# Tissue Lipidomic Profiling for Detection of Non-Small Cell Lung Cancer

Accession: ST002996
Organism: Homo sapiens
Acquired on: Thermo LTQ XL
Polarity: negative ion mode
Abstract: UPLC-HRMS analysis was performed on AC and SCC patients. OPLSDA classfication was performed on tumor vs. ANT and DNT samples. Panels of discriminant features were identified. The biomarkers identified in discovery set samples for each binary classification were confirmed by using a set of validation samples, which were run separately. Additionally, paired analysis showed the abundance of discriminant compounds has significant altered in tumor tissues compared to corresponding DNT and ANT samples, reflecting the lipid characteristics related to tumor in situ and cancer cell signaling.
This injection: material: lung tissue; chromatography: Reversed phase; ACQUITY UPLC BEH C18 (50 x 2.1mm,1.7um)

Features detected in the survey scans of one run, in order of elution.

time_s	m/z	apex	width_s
416	929.598	2.9e5	29
416	839.555	1.9e5	15
416	928.594	1.6e5	28
416	233.047	7.6e4	17
416	148.014	7.2e4	51
416	188.046	5.6e4	9
416	670.482	5.0e4	9
416	163.039	4.6e4	14
417	615.496	1.0e5	10
417	188.009	8.9e4	16
417	600.521	6.3e4	8
417	186.630	6.0e4	14
419	134.046	8.0e4	21
419	159.055	5.4e4	30
420	598.506	1.9e5	14
420	197.066	9.4e4	34
420	188.941	5.3e4	20
421	187.941	3.3e5	68
421	666.494	8.6e4	20
421	205.051	7.7e4	35
421	782.498	6.8e4	25
421	233.154	6.6e4	67
421	255.233	5.6e4	12
422	885.477	2.2e5	30
422	866.592	2.1e5	15
422	906.617	9.6e4	9
422	745.564	5.6e4	19
423	130.050	7.9e4	30
423	129.054	6.3e4	24
423	311.169	4.7e4	7
424	325.184	1.1e5	34
424	159.019	7.6e4	34
424	225.041	6.9e4	65
426	842.585	2.4e5	12
426	861.465	9.6e4	9
426	191.010	8.5e4	13
426	955.615	7.7e4	24
426	769.555	6.9e4	25
426	177.040	5.9e4	12
426	110.023	5.4e4	22
426	168.030	5.0e4	15
427	824.546	5.8e5	34
427	132.019	4.1e5	5
427	865.564	1.2e5	25
427	172.014	7.9e4	28
427	896.583	7.8e4	22
427	954.608	6.7e4	21
427	239.057	6.1e4	9
427	588.477	6.0e4	9
427	581.499	5.6e4	7
428	351.074	8.6e4	39
428	697.502	6.4e4	13
428	832.511	5.7e4	9
428	149.023	5.0e4	10
429	798.569	1.5e5	13
429	872.575	1.4e5	21
429	922.603	9.7e4	27
429	362.715	7.6e4	28
429	166.040	6.9e4	44
429	215.837	6.4e4	39
430	193.023	2.0e5	56
430	191.028	7.5e4	13
430	730.540	6.6e4	24
430	201.041	6.0e4	22
430	218.051	4.9e4	22
431	825.547	2.3e5	37
431	851.565	1.2e5	18
431	163.003	7.0e4	39
431	784.514	6.7e4	29
431	881.572	6.0e4	7
431	224.046	5.2e4	21
433	746.582	7.9e4	14
433	844.536	7.7e4	10
433	752.563	6.6e4	12
433	666.060	6.4e4	27
433	125.899	5.5e4	27
433	160.998	5.3e4	22
433	204.030	5.1e4	21
434	132.019	3.9e5	9
434	871.572	2.1e5	32
434	232.931	5.1e4	12
435	168.056	7.6e4	28
435	179.035	6.9e4	58
435	104.024	5.4e4	31
436	864.611	2.8e5	24
436	191.107	8.8e4	34
436	735.516	8.4e4	18
436	116.034	7.1e4	50
436	189.041	7.1e4	29
436	249.042	6.6e4	40
436	238.037	6.4e4	15
436	144.991	5.1e4	20
436	125.023	4.7e4	8
437	219.045	1.9e5	32
437	109.039	1.7e5	49
437	148.050	1.5e5	49
437	897.589	1.1e5	33
437	157.040	8.5e4	54
437	841.612	8.2e4	29
437	191.028	7.1e4	18
